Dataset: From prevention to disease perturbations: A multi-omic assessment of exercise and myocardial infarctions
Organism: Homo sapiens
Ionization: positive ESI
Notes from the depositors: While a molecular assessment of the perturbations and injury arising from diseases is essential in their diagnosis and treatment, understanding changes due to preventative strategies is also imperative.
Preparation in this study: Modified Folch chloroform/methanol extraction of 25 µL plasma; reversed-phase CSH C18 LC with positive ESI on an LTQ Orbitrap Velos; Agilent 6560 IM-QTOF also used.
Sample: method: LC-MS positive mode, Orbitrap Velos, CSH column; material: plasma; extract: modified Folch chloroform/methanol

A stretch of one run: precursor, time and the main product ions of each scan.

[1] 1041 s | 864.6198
502.331: 0.186
524.387: 0.030
584.281: 0.064
681.437: 0.060
779.491: 0.278
804.592: 0.473
805.488: 0.129
806.573: 1.000
828.581: 0.034
832.468: 0.049

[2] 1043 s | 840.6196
502.357: 0.042
546.429: 0.123
655.511: 0.046
657.551: 0.049
781.449: 0.219
782.592: 1.000
804.703: 0.044

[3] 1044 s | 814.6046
125.000: 0.053
184.073: 1.000
502.329: 0.215
503.333: 0.100
504.344: 0.086
505.352: 0.037
524.314: 0.097
525.317: 0.039
631.537: 0.038

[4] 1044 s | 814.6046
183.980: 0.198
502.270: 0.335
503.252: 0.158
504.324: 0.228
505.393: 0.099
524.332: 0.181
533.001: 0.083
629.652: 0.156
631.374: 0.086
662.706: 0.093
672.760: 0.508
673.654: 1.000
674.623: 0.259
754.479: 0.092
755.474: 0.597
756.575: 0.323
796.588: 0.099
814.596: 0.266

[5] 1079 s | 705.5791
184.064: 1.000
185.011: 0.205
686.539: 0.132
687.523: 0.039

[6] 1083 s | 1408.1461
98.984: 0.033
125.000: 0.104
184.073: 1.000
185.077: 0.110

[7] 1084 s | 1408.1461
685.655: 0.032
686.653: 0.034
703.754: 0.882
704.618: 1.000
705.567: 0.188
717.648: 0.035
718.634: 0.040
886.775: 0.523
887.703: 0.708
888.649: 0.165

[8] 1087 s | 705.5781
184.036: 1.000
185.015: 0.200
686.597: 0.137
687.608: 0.044

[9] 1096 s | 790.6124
184.037: 1.000
524.321: 0.112
610.541: 0.033
732.605: 0.122

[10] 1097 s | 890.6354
550.347: 0.031
630.650: 0.061
754.648: 0.077
805.640: 0.056
830.542: 0.116
831.688: 0.188
832.561: 1.000
833.600: 0.035
838.568: 0.034
854.460: 0.042
872.425: 0.073

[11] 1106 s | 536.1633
147.066: 0.220
149.045: 0.362
221.085: 0.128
223.064: 0.083
225.043: 0.030
281.051: 1.000
299.062: 0.409
326.966: 0.191
341.018: 0.155
344.977: 0.129
359.029: 0.060
415.037: 0.303

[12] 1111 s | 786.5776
125.000: 0.037
184.073: 1.000
185.077: 0.420
186.077: 0.429
187.081: 0.100
623.505: 0.031
645.485: 0.090

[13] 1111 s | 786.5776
184.072: 1.000
185.038: 0.470
186.039: 0.504
187.020: 0.145
645.495: 0.299
743.484: 0.411

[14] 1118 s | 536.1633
147.066: 0.221
149.045: 0.344
221.084: 0.129
223.064: 0.093
281.051: 1.000
299.062: 0.411
326.966: 0.171
341.018: 0.157
344.976: 0.111
359.028: 0.062
415.036: 0.349

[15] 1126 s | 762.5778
125.000: 0.047
184.073: 1.000
185.077: 0.390
186.077: 0.376
187.081: 0.070

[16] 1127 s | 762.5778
184.094: 1.000
185.042: 0.442
186.041: 0.411
187.052: 0.086

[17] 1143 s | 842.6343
146.982: 0.359
184.073: 0.369
513.239: 0.038
637.519: 0.187
659.500: 1.000
783.492: 0.152

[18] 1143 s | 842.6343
659.508: 0.129
783.471: 1.000
784.581: 0.105

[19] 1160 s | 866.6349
478.444: 0.059
528.429: 0.141
610.363: 0.078
806.642: 0.197
807.756: 0.095
808.662: 1.000

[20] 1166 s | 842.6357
184.004: 0.445
550.325: 0.064
659.449: 0.048
782.442: 0.244
783.506: 1.000
784.616: 0.641
842.644: 0.039

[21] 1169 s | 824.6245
184.053: 0.430
544.297: 0.035
641.482: 0.086
764.371: 0.039
765.480: 1.000
766.583: 0.562
807.561: 0.035

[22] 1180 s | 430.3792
136.163: 0.046
149.172: 0.036
163.169: 0.101
164.117: 0.581
165.063: 1.000
166.085: 0.135
175.172: 0.040
177.106: 0.040
191.105: 0.038
205.096: 0.647
219.111: 0.077
387.338: 0.145
401.336: 0.103
402.431: 0.052
411.395: 0.084
412.380: 0.072

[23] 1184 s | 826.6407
184.097: 0.921
185.054: 0.034
462.381: 0.080
464.391: 0.070
627.575: 0.037
643.589: 0.114
650.677: 0.054
685.587: 0.035
764.728: 0.033
767.541: 1.000
768.635: 0.649
797.406: 0.062
808.687: 0.109

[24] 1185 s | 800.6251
184.015: 1.000
185.051: 0.225
186.075: 0.086
440.392: 0.042
464.274: 0.134
465.321: 0.058
502.302: 0.079
503.389: 0.042
589.564: 0.046
617.471: 0.084
659.464: 0.068
676.404: 0.055
741.464: 0.507
742.558: 0.295
757.553: 0.074
770.352: 0.093
771.150: 0.145
782.591: 0.097

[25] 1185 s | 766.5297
184.053: 0.136
625.511: 1.000
705.738: 0.050
706.519: 0.393
707.443: 0.138

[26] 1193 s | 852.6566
184.030: 0.531
185.022: 0.088
186.166: 0.071
464.377: 0.085
490.377: 0.072
669.422: 0.214
688.506: 0.102
711.710: 0.080
725.025: 0.061
792.911: 0.160
793.667: 0.972
794.643: 1.000
816.542: 0.172
817.647: 0.099
822.666: 0.073
832.677: 0.096
834.588: 0.113
835.610: 0.156

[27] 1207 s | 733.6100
184.076: 1.000
185.008: 0.173
714.553: 0.140

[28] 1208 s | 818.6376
184.052: 1.000
458.249: 0.037
524.378: 0.031
758.528: 0.093
759.579: 0.179
760.619: 0.935

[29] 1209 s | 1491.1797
731.621: 0.575
732.575: 0.214
745.595: 0.031
760.613: 0.860
761.519: 0.339
774.616: 0.090
775.604: 0.035
943.654: 1.000
944.560: 0.419
945.588: 0.039

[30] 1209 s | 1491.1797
731.642: 0.569
732.611: 0.112
745.648: 0.032
760.624: 0.897
761.569: 0.190
774.623: 0.088
943.670: 1.000
944.609: 0.248

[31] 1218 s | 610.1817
147.066: 0.074
149.045: 0.115
221.084: 0.334
239.095: 0.064
266.999: 0.163
281.051: 0.233
285.010: 0.163
299.062: 0.099
326.966: 0.036
355.070: 1.000
400.985: 0.162
415.037: 0.098

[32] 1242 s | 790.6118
125.000: 0.038
184.073: 1.000
185.077: 0.418
186.077: 0.421
187.081: 0.092

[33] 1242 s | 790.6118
184.043: 1.000
185.022: 0.482
186.036: 0.437
187.017: 0.079

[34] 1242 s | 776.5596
184.040: 0.696
359.295: 0.243
418.399: 1.000
635.582: 0.109
758.624: 0.170

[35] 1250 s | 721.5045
110.894: 0.054
162.179: 0.062
184.073: 1.000
185.076: 0.171
260.856: 0.069
280.300: 0.384
281.302: 0.147
308.958: 0.057
495.263: 0.175
551.327: 0.150
607.387: 0.172
624.725: 0.071
654.449: 0.070

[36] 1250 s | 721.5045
184.051: 0.283
185.056: 0.034
280.278: 0.255
281.290: 0.103
580.611: 0.037
581.562: 0.181
596.515: 0.060
597.551: 0.051
598.535: 0.068
606.822: 0.042
607.630: 0.047
625.148: 0.033
663.464: 1.000
664.667: 0.041
703.746: 0.057
705.530: 0.194

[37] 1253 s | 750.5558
106.124: 0.043
123.013: 0.048
146.982: 0.077
160.866: 0.052
184.073: 1.000
185.077: 0.203
186.079: 0.064
222.871: 0.046
294.308: 0.041
354.879: 0.042
357.939: 0.045
359.256: 0.147
392.298: 0.051
439.170: 0.048
495.238: 0.066
499.480: 0.041
556.618: 0.043
667.052: 0.045

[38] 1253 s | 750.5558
184.079: 0.213
185.088: 0.064
359.280: 0.206
361.279: 0.043
364.266: 0.041
390.290: 0.156
392.274: 1.000
609.595: 0.084
625.617: 0.107
626.638: 0.113
663.604: 0.115
664.469: 0.031
732.597: 0.143

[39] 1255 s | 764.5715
102.127: 1.000
184.073: 0.235
306.315: 0.048
361.274: 0.109
387.289: 0.060
404.293: 0.036
495.233: 0.055

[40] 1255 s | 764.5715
361.285: 0.231
378.301: 0.289
387.367: 0.130
404.319: 1.000
418.399: 0.041
623.548: 0.158
663.531: 0.036
746.592: 0.198

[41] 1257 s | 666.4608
440.207: 0.066
441.210: 0.135
442.212: 0.095
495.261: 0.042
496.269: 0.323
497.272: 0.984
498.275: 1.000
552.331: 0.118
553.335: 0.593
554.338: 0.996
609.400: 0.080
610.401: 0.301
666.457: 0.037

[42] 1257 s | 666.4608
553.318: 0.088
554.279: 0.134
608.511: 0.036
609.489: 0.350
610.348: 1.000

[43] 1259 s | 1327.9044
440.233: 0.079
495.261: 0.201
496.449: 0.226
497.281: 0.115
551.402: 0.248
552.379: 0.212
553.282: 0.089
607.316: 0.165
608.478: 0.482
609.416: 0.138
663.480: 0.410
664.539: 1.000
665.495: 0.414
666.267: 0.036
1011.623: 0.074
1132.708: 0.031
1215.392: 0.045
1268.906: 0.075

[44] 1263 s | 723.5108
184.108: 0.096
185.173: 0.057
186.125: 0.056
309.293: 0.054
562.700: 0.032
598.656: 0.095
599.581: 0.189
603.639: 0.091
604.708: 0.037
607.467: 0.058
608.504: 0.080
625.631: 0.908
663.498: 1.000
664.471: 0.418
694.083: 0.060
705.621: 0.234
706.540: 0.058

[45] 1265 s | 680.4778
175.182: 0.030
311.183: 0.061
426.441: 0.083
460.407: 0.095
513.295: 0.036
550.515: 0.032
567.686: 0.074
622.586: 0.035
623.963: 0.060
624.612: 0.242
627.963: 0.031
644.855: 0.051
645.542: 0.068
662.574: 0.417
663.390: 1.000

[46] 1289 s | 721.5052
184.058: 1.000
184.970: 0.069
469.422: 0.126
579.407: 0.038
596.571: 0.047
597.562: 0.075
661.948: 0.037
662.610: 0.188
663.688: 0.073
703.589: 0.119
704.673: 0.079
721.514: 0.499

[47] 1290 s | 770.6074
184.039: 1.000
364.219: 0.038
407.275: 0.032
502.293: 0.109
629.513: 0.897

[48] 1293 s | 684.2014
147.066: 0.119
149.045: 0.182
207.032: 0.131
221.084: 0.415
223.064: 0.053
225.043: 0.169
239.095: 0.076
266.284: 0.071
266.999: 0.109
281.051: 0.180
285.009: 0.107
299.062: 0.072
341.018: 1.000
355.070: 0.535
359.028: 0.406
400.985: 0.145
429.088: 0.313
475.003: 0.060

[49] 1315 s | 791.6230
125.000: 0.036
184.073: 1.000
185.077: 0.323
186.078: 0.231

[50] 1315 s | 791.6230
184.017: 1.000
185.027: 0.343
186.015: 0.217
187.035: 0.044
761.913: 0.040

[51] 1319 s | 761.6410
184.040: 1.000
184.983: 0.161
742.618: 0.164
743.639: 0.035

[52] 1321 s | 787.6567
184.044: 1.000
185.058: 0.271
186.095: 0.087
769.613: 0.292

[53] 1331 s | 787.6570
184.044: 1.000
185.056: 0.208
186.038: 0.063
769.649: 0.216

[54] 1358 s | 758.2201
184.032: 0.096
221.060: 0.042
281.051: 0.935
299.023: 0.158
341.015: 0.174
355.072: 0.153
415.015: 0.093
429.053: 0.537
503.067: 1.000
616.630: 0.291
617.638: 0.114
739.650: 0.055
740.877: 0.067

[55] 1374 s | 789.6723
184.073: 1.000
185.077: 0.191
186.078: 0.058

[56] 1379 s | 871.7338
633.448: 0.079
686.847: 0.039
688.534: 1.000
689.365: 0.031
812.095: 0.213
812.723: 0.378
835.601: 0.043
846.082: 0.042
853.833: 0.043

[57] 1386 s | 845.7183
183.982: 0.931
460.268: 0.164
461.442: 0.233
530.334: 0.389
607.392: 0.514
630.618: 0.261
631.682: 0.228
662.577: 0.411
676.001: 0.220
786.597: 0.269
787.532: 0.168
810.711: 0.340
813.701: 0.286
815.796: 0.587
816.622: 0.729
827.690: 1.000
836.373: 0.986
837.184: 0.205

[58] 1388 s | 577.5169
121.048: 0.028
123.088: 0.040
135.104: 0.074
137.094: 0.048
149.113: 0.059
151.110: 0.058
163.137: 0.032
165.132: 0.041
221.188: 0.035
239.194: 0.320
247.241: 0.165
265.252: 0.658
297.291: 0.023
313.255: 0.233
321.265: 0.114
503.502: 0.070
558.539: 0.030
577.510: 1.000

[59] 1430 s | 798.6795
125.000: 0.040
184.073: 1.000
185.077: 0.104
615.628: 0.048

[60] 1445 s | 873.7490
184.058: 0.077
591.485: 0.065
599.549: 0.083
617.695: 0.075
634.407: 0.104
635.557: 0.527
690.472: 0.498
812.645: 0.067
814.645: 0.269
815.680: 0.119
827.833: 0.093
837.750: 1.000
838.815: 0.433
839.812: 0.131
854.948: 0.223
855.762: 0.800
856.726: 0.104
864.473: 0.081

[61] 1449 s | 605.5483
135.063: 0.032
236.269: 0.046
247.237: 0.088
264.283: 0.854
265.239: 0.495
267.257: 0.104
282.268: 0.081
321.252: 0.044
340.380: 0.057
341.276: 0.136
531.550: 0.038
574.563: 0.146
575.590: 0.087
586.588: 1.000
587.531: 0.525

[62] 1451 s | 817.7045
184.053: 1.000
185.072: 0.236
186.043: 0.064
758.591: 0.779
798.702: 0.068
799.717: 0.238

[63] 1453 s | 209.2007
139.141: 0.311
149.011: 1.000
153.154: 0.035
166.199: 0.064
167.025: 0.530
182.193: 0.297
191.011: 0.941

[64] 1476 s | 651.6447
264.288: 0.050
265.257: 0.033
282.304: 0.065
284.315: 0.051
300.306: 0.098
368.392: 0.053
442.357: 0.102
443.310: 0.206
444.301: 0.173
593.418: 0.033
594.438: 0.116
595.445: 0.033
632.732: 0.495
633.672: 1.000

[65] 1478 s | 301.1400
81.096: 0.103
121.159: 0.059
133.151: 0.053
145.131: 0.080
154.056: 0.048
171.110: 0.078
179.195: 0.058
181.206: 0.071
201.132: 0.109
214.104: 0.051
237.129: 0.047
241.179: 0.412
245.133: 0.457
254.305: 0.157
259.262: 0.245
265.296: 0.434
283.171: 1.000
284.048: 0.127

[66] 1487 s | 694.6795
311.370: 0.037
369.413: 0.030
618.663: 0.216
634.760: 0.030
636.594: 0.402
658.682: 0.049
659.586: 0.066
675.543: 0.049
676.680: 1.000
677.494: 0.135

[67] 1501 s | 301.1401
117.023: 0.095
132.966: 0.131
135.057: 0.192
159.019: 0.114
171.090: 0.184
199.217: 0.365
203.062: 0.181
240.983: 0.479
243.132: 0.109
245.121: 0.474
255.110: 0.285
259.184: 0.138
265.207: 0.189
271.007: 0.130
272.180: 0.116
282.229: 0.123
283.275: 1.000
284.074: 0.131

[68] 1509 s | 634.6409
265.293: 0.560
266.247: 0.125
282.353: 0.061
283.317: 0.055
368.426: 0.053
369.426: 0.054
603.697: 0.170
604.642: 0.052
615.128: 0.056
615.730: 1.000
616.546: 0.517

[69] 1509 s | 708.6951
411.459: 0.060
455.510: 0.031
581.428: 0.067
632.636: 0.931
648.667: 0.033
650.649: 1.000
654.694: 0.035
663.494: 0.104
673.707: 0.088
690.731: 0.256
691.668: 0.150

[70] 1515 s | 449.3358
86.107: 0.080
141.136: 0.337
143.181: 0.080
149.093: 0.037
150.074: 0.033
289.098: 0.161
290.200: 0.293
291.174: 0.363
307.356: 0.038
308.238: 0.110
309.225: 0.108
389.293: 0.049
390.284: 0.034
393.132: 0.043
407.423: 1.000
431.321: 0.137

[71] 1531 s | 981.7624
635.575: 0.102
636.461: 0.076
646.537: 0.082
659.490: 0.095
661.598: 0.104
895.760: 0.108
896.800: 0.528
920.730: 0.107
921.726: 0.290
922.803: 0.544
923.769: 0.523
945.289: 0.098
946.179: 0.094
946.856: 0.298
963.055: 0.124
963.856: 0.427
964.701: 0.160
981.755: 1.000

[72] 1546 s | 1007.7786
178.007: 0.049
184.073: 0.304
185.864: 0.052
289.110: 0.053
366.294: 0.059
376.969: 0.054
411.131: 0.074
503.871: 0.052
644.465: 0.071
680.615: 0.049
726.800: 0.051
782.384: 0.053
796.356: 0.054
922.695: 1.000
943.721: 0.083
947.709: 0.073
988.624: 0.093
989.644: 0.158

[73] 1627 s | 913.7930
95.085: 0.979
127.880: 1.000
147.083: 0.865
330.170: 0.887
411.971: 0.986
604.101: 0.792
609.465: 0.797

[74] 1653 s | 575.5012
135.105: 0.140
137.133: 0.090
149.140: 0.136
161.143: 0.101
163.151: 0.158
175.157: 0.099
177.180: 0.094
237.208: 0.167
239.188: 0.390
245.214: 0.290
263.227: 0.728
265.185: 0.195
301.321: 0.086
313.253: 0.472
319.253: 1.000
339.281: 0.137
501.446: 0.248
575.509: 0.949
